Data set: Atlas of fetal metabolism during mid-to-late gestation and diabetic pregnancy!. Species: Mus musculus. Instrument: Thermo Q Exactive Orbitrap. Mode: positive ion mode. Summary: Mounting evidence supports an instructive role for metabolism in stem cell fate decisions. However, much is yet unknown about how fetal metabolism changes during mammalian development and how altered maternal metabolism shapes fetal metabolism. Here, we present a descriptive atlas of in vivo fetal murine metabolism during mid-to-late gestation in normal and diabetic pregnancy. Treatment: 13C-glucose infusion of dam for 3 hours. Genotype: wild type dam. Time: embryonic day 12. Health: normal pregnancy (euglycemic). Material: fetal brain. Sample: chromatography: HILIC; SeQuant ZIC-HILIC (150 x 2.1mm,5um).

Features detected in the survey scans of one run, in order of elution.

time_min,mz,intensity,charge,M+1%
10.50,104.119,1.1e5,-,-
10.50,104.079,8.0e4,-,-
10.50,162.112,4.4e4,-,-
10.50,104.122,3.9e4,-,-
10.50,212.074,2.9e4,-,-
10.50,104.100,2.9e4,-,-
10.50,138.055,8.0e3,-,-
10.56,212.126,9.9e4,-,-
10.56,104.114,2.5e4,-,-
10.56,397.164,1.4e4,-,-
10.62,117.102,1.0e5,-,-
10.62,265.111,4.8e4,-,-
10.62,621.939,3.9e4,-,-
10.62,604.918,2.9e4,1,36
10.62,212.138,2.8e4,-,-
10.62,508.964,2.1e4,-,-
10.62,519.027,1.4e4,-,-
10.62,391.108,1.1e4,-,-
10.62,561.967,1.1e4,-,-
10.62,290.071,1.0e4,-,-
10.62,511.973,1.0e4,-,-
10.67,444.030,2.2e5,1,18
10.67,523.970,2.2e5,1,35
10.67,505.010,1.5e5,1,45
10.67,506.942,1.4e5,1,37
10.67,506.957,1.3e5,-,-
10.67,212.105,1.2e5,-,-
10.67,507.017,9.9e4,1,28
10.67,564.996,8.5e4,1,37
10.67,212.178,7.2e4,-,-
10.67,524.953,5.4e4,-,-
10.67,563.947,4.2e4,1,23
10.67,104.136,4.1e4,-,-
10.67,487.984,4.1e4,1,42
10.67,541.980,3.9e4,1,34
10.67,550.980,3.7e4,1,54
10.67,990.912,3.2e4,1,52
10.67,569.951,2.7e4,1,31
10.67,552.987,2.5e4,-,-
10.67,526.980,2.4e4,1,39
10.67,489.991,2.4e4,-,-
10.67,528.940,2.3e4,-,-
10.67,447.040,1.8e4,-,-
10.67,466.012,1.7e4,-,-
10.67,192.050,1.7e4,-,-
10.67,97.028,1.7e4,-,-
10.67,522.930,1.6e4,-,-
10.67,509.951,1.5e4,-,-
10.67,528.923,1.5e4,-,-
10.67,509.967,1.4e4,-,-
10.67,114.055,1.2e4,-,-
10.67,599.977,1.2e4,-,-
10.67,449.046,1.1e4,-,-
10.67,220.132,8.9e3,-,-
10.67,388.195,8.0e3,-,-
10.67,204.086,7.8e3,-,-
10.67,190.143,7.5e3,-,-
10.73,193.034,1.1e5,-,-
10.73,256.029,6.8e4,1,28
10.73,213.070,6.2e4,-,-
10.73,298.059,5.5e4,-,-
10.73,296.097,5.2e4,1,31
10.73,147.028,5.0e4,-,-
10.73,698.969,4.6e4,1,59
10.73,299.062,3.9e4,1,31
10.73,310.007,3.0e4,-,-
10.73,175.023,3.0e4,-,-
10.73,194.037,2.7e4,-,-
10.73,214.074,2.5e4,-,-
10.73,238.091,1.9e4,-,-
10.73,205.129,1.7e4,-,-
10.73,139.002,1.6e4,-,-
10.73,540.996,1.2e4,-,-
10.73,134.081,9.6e3,-,-
10.79,297.056,1.5e5,-,-
10.79,230.989,1.0e5,-,-
10.79,264.070,9.8e4,-,-
10.79,218.025,4.2e4,-,-
10.79,368.040,3.6e4,-,-
10.79,231.993,3.3e4,-,-
10.79,224.076,3.2e4,-,-
10.79,274.040,3.0e4,-,-
10.79,407.042,2.6e4,-,-
10.79,606.082,2.5e4,1,51
10.79,232.996,2.4e4,-,-
10.79,264.053,2.1e4,-,-
10.79,299.053,2.1e4,-,-
10.79,528.986,1.4e4,-,-
10.79,219.029,1.4e4,-,-
10.79,363.139,1.3e4,-,-
10.79,313.033,1.2e4,-,-
10.79,609.092,1.1e4,-,-
10.79,284.196,1.1e4,-,-
10.79,718.036,9.7e3,-,-
10.79,226.179,8.0e3,-,-
10.79,213.015,6.3e3,-,-
10.84,250.037,4.9e4,1,22
10.84,236.998,3.2e4,1,24
10.84,286.052,2.1e4,-,-
10.84,257.168,1.8e4,-,-
10.84,278.011,1.7e4,-,-
10.84,385.067,1.5e4,-,-
10.84,243.025,9.7e3,-,-
10.84,354.006,9.5e3,-,-
10.84,264.158,9.0e3,-,-
10.84,216.123,8.3e3,-,-
10.89,229.199,9.6e3,-,-
10.89,104.059,8.0e3,-,-
10.89,171.120,7.8e3,-,-
10.89,92.071,7.4e3,-,-
10.95,341.002,1.4e5,1,27
10.95,322.991,5.6e4,1,23
10.95,344.012,3.6e4,1,25
10.95,347.022,3.4e4,-,-
10.95,507.960,3.1e4,-,-
10.95,212.123,2.4e4,-,-
10.95,157.028,1.2e4,-,-
10.95,326.001,1.2e4,-,-
10.95,270.180,1.2e4,-,-
10.95,369.004,1.1e4,-,-
10.95,365.994,1.0e4,-,-
10.95,284.294,8.0e3,-,-
10.95,695.076,7.6e3,-,-
11.01,505.959,1.3e5,-,-
11.01,546.985,8.5e4,1,20
11.01,212.013,7.4e4,-,-
11.01,522.986,6.1e4,1,20
11.01,505.973,4.7e4,-,-
11.01,501.016,1.5e4,-,-
11.01,562.963,1.2e4,-,-
11.01,625.917,1.1e4,-,-
11.01,489.007,1.0e4,-,-
11.01,521.936,9.4e3,-,-
11.01,543.918,8.3e3,-,-
11.01,219.133,8.3e3,-,-
11.01,173.128,8.2e3,-,-
11.01,187.107,7.3e3,-,-
11.07,328.074,1.6e5,-,-
11.07,306.074,9.1e4,-,-
11.07,263.086,3.9e4,-,-
11.07,409.155,3.8e4,-,-
11.07,527.939,3.6e4,-,-
11.07,344.048,3.0e4,-,-
11.07,539.161,2.7e4,-,-
11.07,603.934,2.3e4,-,-
11.07,257.152,2.0e4,-,-
11.07,517.179,1.7e4,-,-
11.07,298.186,1.3e4,-,-
11.07,364.990,1.1e4,-,-
11.07,103.087,8.6e3,-,-
11.07,236.112,7.7e3,-,-
11.12,175.144,2.2e4,-,-
11.12,133.091,1.9e4,-,-
11.12,133.101,1.4e4,-,-
11.12,350.056,1.2e4,-,-
11.12,112.051,1.2e4,-,-
11.12,100.040,6.6e3,-,-
11.18,344.184,8.4e4,1,17
11.18,424.100,6.4e4,1,21
11.18,163.107,2.1e4,-,-
11.18,177.086,1.1e4,-,-
11.18,551.952,9.3e3,-,-
11.24,212.058,6.4e4,-,-
11.24,155.079,5.9e4,-,-
11.24,133.055,2.7e4,-,-
11.24,133.114,2.4e4,-,-
11.24,133.092,2.3e4,-,-
11.24,134.094,2.2e4,-,-
11.24,466.111,1.8e4,-,-
11.24,177.061,1.7e4,-,-
11.24,136.107,1.4e4,-,-
11.24,70.066,1.2e4,-,-
11.24,446.083,9.0e3,-,-
11.24,154.990,8.4e3,-,-
11.24,469.121,8.3e3,-,-
11.24,197.153,5.8e3,-,-
11.30,267.004,1.8e4,-,-
11.30,195.059,8.0e3,-,-
11.36,235.164,1.9e4,-,-
11.36,240.924,8.8e3,-,-
11.42,332.052,1.2e4,-,-
11.42,164.008,1.1e4,-,-
11.42,260.010,8.3e3,-,-
11.47,369.248,1.4e5,1,19
11.47,142.948,8.0e4,-,-
11.47,100.112,6.2e4,-,-
11.47,362.984,4.7e4,-,-
11.47,203.006,4.5e4,-,-
11.47,218.984,2.0e4,-,-
11.47,242.999,1.8e4,-,-
11.47,124.041,1.3e4,-,-
11.47,239.932,1.0e4,-,-
11.47,221.017,9.1e3,-,-
11.47,176.961,7.6e3,-,-
11.47,152.070,7.5e3,-,-
11.47,104.099,7.1e3,-,-
11.47,206.139,7.0e3,-,-
11.47,128.082,5.5e3,-,-
11.53,179.128,1.1e5,-,-
11.53,185.128,8.9e4,-,-
11.53,358.029,6.3e4,-,-
11.53,212.068,1.7e4,-,-
11.53,174.160,1.5e4,-,-
11.53,384.966,1.1e4,-,-
11.53,206.055,9.3e3,-,-
11.53,161.092,5.8e3,-,-
11.59,598.066,2.1e5,1,34
11.59,357.248,1.2e5,1,17
11.59,603.022,5.5e4,1,37
11.59,405.008,4.8e4,-,-
11.59,604.086,4.2e4,-,-
11.59,601.076,3.3e4,1,45
11.59,212.075,2.6e4,-,-
11.59,422.035,2.2e4,-,-
11.59,625.005,1.8e4,-,-
11.59,581.040,1.3e4,-,-
11.59,609.042,1.1e4,-,-
11.59,606.032,1.0e4,-,-
11.59,204.086,5.9e3,-,-
11.65,545.963,2.5e4,1,40
11.65,499.078,1.9e4,-,-
11.65,353.206,6.3e3,-,-
11.65,231.143,5.5e3,-,-
11.71,372.215,8.3e4,1,17
11.71,563.976,7.3e4,1,28
11.71,586.992,4.7e4,1,31
11.71,243.157,4.5e4,2,31
11.71,545.978,4.1e4,-,-
11.71,562.992,3.9e4,1,29
11.71,581.003,3.1e4,1,34
11.71,527.006,2.2e4,1,40
11.71,529.013,1.5e4,-,-
11.71,561.942,1.2e4,-,-
11.71,567.944,1.1e4,-,-
11.71,602.969,7.6e3,-,-
11.71,152.056,7.4e3,-,-
11.71,406.221,5.6e3,-,-
11.76,183.110,3.3e4,-,-
11.76,585.958,2.6e4,1,27
11.76,643.941,1.9e4,-,-
11.76,205.092,1.4e4,-,-
11.76,164.128,1.3e4,-,-
11.76,665.923,1.2e4,-,-
11.76,162.125,1.1e4,-,-
11.76,541.022,1.1e4,-,-
11.76,567.961,1.0e4,-,-
11.76,188.139,1.0e4,-,-
11.76,196.117,9.5e3,-,-
11.76,205.118,7.9e3,-,-
11.76,104.074,5.5e3,-,-
11.82,110.060,5.9e3,-,-
11.82,100.039,5.8e3,-,-
11.82,318.154,5.3e3,-,-
11.88,254.160,9.9e3,-,-
11.88,244.033,8.7e3,-,-
11.88,277.094,8.2e3,-,-
11.88,200.183,6.7e3,-,-
11.88,316.283,6.0e3,-,-
11.88,140.021,5.3e3,-,-
11.94,207.133,4.1e4,-,-
11.94,217.949,1.9e4,-,-
11.94,144.927,1.8e4,-,-
11.94,487.211,1.7e4,-,-
11.94,160.108,1.4e4,-,-
11.94,291.068,1.2e4,-,-
11.94,262.906,8.0e3,-,-
11.94,205.004,6.7e3,-,-
11.94,201.123,6.0e3,-,-
11.99,325.159,1.2e5,1,14
11.99,164.930,3.4e4,-,-
11.99,256.058,2.1e4,-,-
11.99,163.032,1.8e4,-,-
11.99,168.946,1.5e4,-,-
11.99,222.920,1.3e4,-,-
11.99,219.982,1.0e4,-,-
11.99,158.922,1.0e4,-,-
11.99,178.986,9.0e3,-,-
11.99,164.136,5.6e3,-,-
11.99,392.286,5.4e3,-,-
12.06,128.953,4.1e4,-,-
12.06,347.141,2.5e4,-,-
12.06,203.150,2.2e4,-,-
12.06,137.983,2.2e4,-,-
12.06,186.944,2.0e4,-,-
12.06,201.972,1.8e4,-,-
12.06,220.924,1.3e4,-,-
12.06,162.907,8.7e3,-,-
12.06,226.936,6.8e3,-,-
12.06,215.076,5.5e3,-,-
12.06,266.955,5.3e3,-,-
12.11,212.177,5.3e4,-,-
12.11,122.006,3.5e4,-,-
12.11,261.120,2.9e4,-,-
12.11,120.972,2.6e4,-,-
12.11,275.090,1.9e4,-,-
12.11,223.954,1.8e4,-,-
12.11,274.056,1.5e4,-,-
12.11,203.955,1.4e4,-,-
12.11,162.929,1.3e4,-,-
12.11,193.001,9.8e3,-,-
12.11,212.033,9.3e3,-,-
12.11,405.198,9.1e3,-,-
12.11,197.008,8.8e3,-,-
12.11,290.033,7.4e3,-,-
12.11,551.951,6.1e3,-,-
12.11,183.974,5.8e3,-,-
12.11,96.957,5.8e3,-,-
12.11,136.950,5.4e3,-,-
12.17,193.094,4.0e4,-,-
12.17,209.068,1.8e4,-,-
12.17,354.034,1.2e4,-,-
12.17,297.959,6.5e3,-,-
12.17,138.066,6.4e3,-,-
12.17,166.974,6.4e3,-,-
12.17,197.153,5.4e3,-,-
12.23,84.080,1.4e4,-,-
12.23,198.001,7.6e3,-,-
12.29,249.066,2.7e4,-,-
12.29,212.139,2.1e4,-,-
12.29,289.040,1.5e4,-,-
12.29,445.164,1.4e4,-,-
12.29,147.168,1.3e4,-,-
12.35,191.076,2.3e5,1,8
12.35,147.131,7.2e4,1,17
12.35,251.134,6.4e4,-,-
12.35,209.074,6.0e4,-,-
12.35,185.068,5.8e4,-,-
12.35,235.080,3.9e4,-,-
12.35,231.069,3.7e4,-,-
12.35,267.112,3.5e4,-,-
12.35,267.071,3.5e4,-,-
12.35,289.052,3.5e4,-,-
12.35,226.085,2.9e4,-,-
12.35,413.163,2.6e4,-,-
12.35,266.078,2.2e4,-,-
12.35,267.058,2.0e4,-,-
12.35,207.050,1.6e4,-,-
12.35,99.055,1.2e4,-,-
12.35,202.143,1.1e4,-,-
12.35,136.075,1.0e4,-,-
12.35,82.014,9.9e3,-,-
12.35,380.169,9.9e3,-,-
12.35,190.143,9.0e3,-,-
12.35,536.163,8.3e3,-,-
12.40,147.092,1.7e5,-,-
12.40,147.106,1.4e5,-,-
12.40,315.199,8.0e4,-,-
12.40,147.064,7.0e4,-,-
12.40,315.187,6.7e4,-,-
12.40,147.104,5.7e4,-,-
12.40,337.181,4.7e4,-,-
12.40,210.108,4.6e4,-,-
12.40,340.188,3.7e4,-,-
12.40,337.169,3.4e4,-,-
12.40,423.181,3.4e4,-,-
12.40,147.123,3.2e4,-,-
12.40,147.099,2.9e4,-,-
12.40,212.114,2.7e4,-,-
12.40,212.053,2.7e4,-,-
12.40,331.164,2.6e4,-,-
12.40,399.143,2.5e4,-,-
12.40,204.134,2.0e4,-,-
12.40,207.091,1.9e4,-,-
12.40,260.171,1.2e4,-,-
12.40,122.060,1.2e4,-,-
12.40,279.100,1.1e4,-,-
12.40,285.068,1.0e4,-,-
12.40,394.188,8.3e3,-,-
12.46,191.102,1.5e5,1,7
12.46,152.047,1.0e5,-,-
12.46,212.105,9.3e4,-,-
12.46,84.081,8.7e4,-,-
12.46,129.102,6.8e4,-,-
12.46,212.081,4.7e4,-,-
12.46,512.147,4.6e4,-,-
12.46,317.217,3.9e4,-,-
12.46,112.076,2.0e4,-,-
12.46,164.091,1.4e4,-,-
12.46,173.109,1.2e4,-,-
12.46,240.170,1.1e4,-,-
12.46,142.122,1.0e4,-,-
12.46,123.117,9.1e3,-,-
12.46,214.179,7.1e3,-,-
12.51,148.109,2.0e5,1,7
12.51,147.107,1.5e5,-,-
12.51,490.164,1.2e5,1,21
12.51,147.136,7.0e4,-,-
12.51,147.089,4.7e4,-,-
12.51,186.123,2.2e4,-,-
12.51,212.120,2.1e4,-,-
12.51,636.254,2.1e4,-,-
12.51,367.043,1.4e4,-,-
12.51,187.096,1.3e4,-,-
12.51,262.143,1.3e4,-,-
12.51,195.065,1.1e4,-,-
12.51,139.111,1.1e4,-,-
12.51,212.341,9.3e3,-,-
12.51,158.096,9.2e3,-,-
12.56,147.066,1.4e5,-,-
12.56,339.102,1.4e5,1,15
